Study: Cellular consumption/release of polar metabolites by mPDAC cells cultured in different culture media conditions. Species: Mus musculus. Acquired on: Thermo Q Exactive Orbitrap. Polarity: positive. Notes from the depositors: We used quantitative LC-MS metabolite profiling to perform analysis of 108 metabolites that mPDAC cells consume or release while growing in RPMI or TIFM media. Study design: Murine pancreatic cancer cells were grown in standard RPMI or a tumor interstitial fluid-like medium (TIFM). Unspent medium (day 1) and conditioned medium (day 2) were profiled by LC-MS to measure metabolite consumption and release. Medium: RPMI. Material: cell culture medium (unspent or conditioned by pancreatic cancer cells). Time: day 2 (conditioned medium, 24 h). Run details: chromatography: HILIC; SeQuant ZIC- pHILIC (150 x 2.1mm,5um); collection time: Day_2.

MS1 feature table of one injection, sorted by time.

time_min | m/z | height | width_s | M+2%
4.10 | 165.626 | 4.5e4 | 8 | -
4.10 | 182.118 | 4.4e4 | 45 | -
4.12 | 258.109 | 1.1e5 | 13 | -
4.12 | 194.104 | 7.3e4 | 18 | -
4.12 | 668.148 | 7.1e4 | 12 | -
4.12 | 132.075 | 6.2e4 | 8 | -
4.12 | 156.102 | 5.9e4 | 52 | -
4.12 | 294.446 | 5.8e4 | 16 | -
4.12 | 233.093 | 5.5e4 | 13 | -
4.12 | 256.782 | 5.2e4 | 16 | -
4.12 | 118.123 | 4.9e4 | 13 | -
4.12 | 168.776 | 4.9e4 | 19 | -
4.12 | 614.484 | 4.8e4 | 36 | -
4.12 | 221.040 | 4.4e4 | 10 | -
4.14 | 170.072 | 3.9e5 | 12 | -
4.14 | 170.113 | 1.1e5 | 11 | -
4.14 | 221.142 | 6.5e4 | 29 | -
4.14 | 248.059 | 6.5e4 | 12 | -
4.14 | 228.233 | 5.2e4 | 63 | -
4.14 | 341.009 | 5.2e4 | 10 | -
4.14 | 244.119 | 5.2e4 | 103 | -
4.14 | 122.097 | 4.7e4 | 14 | -
4.14 | 258.147 | 4.7e4 | 18 | -
4.14 | 128.709 | 4.5e4 | 11 | -
4.16 | 121.040 | 2.2e5 | 11 | -
4.16 | 170.105 | 2.1e5 | 5 | -
4.16 | 283.104 | 1.5e5 | 14 | -
4.16 | 119.072 | 1.2e5 | 18 | -
4.16 | 170.098 | 9.0e4 | 12 | -
4.16 | 325.228 | 7.4e4 | 24 | -
4.16 | 170.141 | 5.8e4 | 6 | -
4.16 | 240.136 | 5.1e4 | 25 | -
4.16 | 381.298 | 4.5e4 | 38 | -
4.18 | 137.046 | 1.8e5 | 16 | -
4.18 | 163.089 | 1.1e5 | 16 | -
4.18 | 128.071 | 9.5e4 | 20 | -
4.18 | 205.091 | 6.9e4 | 18 | -
4.20 | 176.092 | 1.0e5 | 21 | -
4.20 | 444.896 | 6.0e4 | 81 | -
4.20 | 167.082 | 5.0e4 | 27 | -
4.20 | 293.184 | 4.6e4 | 8 | -
4.20 | 243.118 | 4.5e4 | 16 | -
4.22 | 192.135 | 8.9e4 | 11 | -
4.22 | 241.094 | 8.2e4 | 13 | -
4.22 | 129.139 | 6.2e4 | 35 | -
4.22 | 318.196 | 4.7e4 | 10 | -
4.24 | 232.155 | 1.1e5 | 23 | -
4.24 | 240.192 | 7.4e4 | 28 | -
4.26 | 150.055 | 4.7e5 | 13 | -
4.26 | 328.140 | 1.7e5 | 21 | -
4.26 | 165.105 | 1.5e5 | 11 | -
4.28 | 312.131 | 7.0e4 | 12 | -
4.30 | 271.075 | 1.9e5 | 13 | -
4.30 | 124.040 | 7.1e4 | 13 | -
4.30 | 316.119 | 5.9e4 | 15 | -
4.30 | 192.102 | 4.7e4 | 8 | -
4.32 | 238.108 | 3.4e5 | 16 | -
4.34 | 77.070 | 1.0e5 | 12 | -
4.34 | 245.125 | 1.0e5 | 16 | -
4.34 | 216.160 | 8.0e4 | 25 | -
4.34 | 247.124 | 5.3e4 | 18 | -
4.34 | 159.527 | 4.7e4 | 11 | -
4.36 | 226.129 | 6.0e5 | 15 | -
4.36 | 168.150 | 9.5e4 | 64 | -
4.38 | 209.103 | 5.2e5 | 15 | -
4.40 | 274.108 | 4.4e4 | 19 | -
4.42 | 231.085 | 1.1e5 | 17 | -
4.42 | 219.080 | 5.5e4 | 13 | -
4.44 | 218.103 | 4.4e4 | 29 | -
4.46 | 146.082 | 1.7e5 | 56 | -
4.46 | 237.137 | 8.8e4 | 17 | -
4.46 | 281.117 | 6.5e4 | 16 | -
4.46 | 283.103 | 5.2e4 | 13 | -
4.46 | 227.133 | 4.8e4 | 15 | -
4.46 | 424.058 | 4.5e4 | 6 | -
4.48 | 219.135 | 1.8e5 | 16 | -
4.48 | 281.202 | 9.7e4 | 25 | -
4.50 | 387.097 | 2.1e5 | 16 | -
4.50 | 206.082 | 1.1e5 | 15 | -
4.50 | 328.131 | 1.1e5 | 16 | -
4.50 | 163.098 | 6.2e4 | 18 | -
4.50 | 386.101 | 5.7e4 | 21 | -
4.52 | 181.109 | 6.1e5 | 15 | -
4.52 | 282.127 | 5.7e5 | 17 | -
4.52 | 70.780 | 6.5e4 | 15 | -
4.52 | 198.135 | 5.8e4 | 18 | -
4.52 | 159.524 | 5.4e4 | 32 | -
4.52 | 246.171 | 5.0e4 | 57 | -
4.52 | 405.108 | 4.8e4 | 8 | -
4.54 | 158.093 | 2.3e5 | 177 | -
4.54 | 268.105 | 1.4e5 | 17 | -
4.54 | 281.124 | 6.6e4 | 10 | -
4.54 | 130.066 | 6.3e4 | 15 | -
4.54 | 145.067 | 6.1e4 | 12 | -
4.54 | 465.075 | 4.4e4 | 10 | -
4.56 | 278.138 | 4.7e5 | 16 | -
4.56 | 402.127 | 8.0e4 | 23 | -
4.56 | 145.061 | 4.5e4 | 18 | -
4.56 | 167.093 | 4.5e4 | 25 | -
4.58 | 177.124 | 9.5e4 | 16 | -
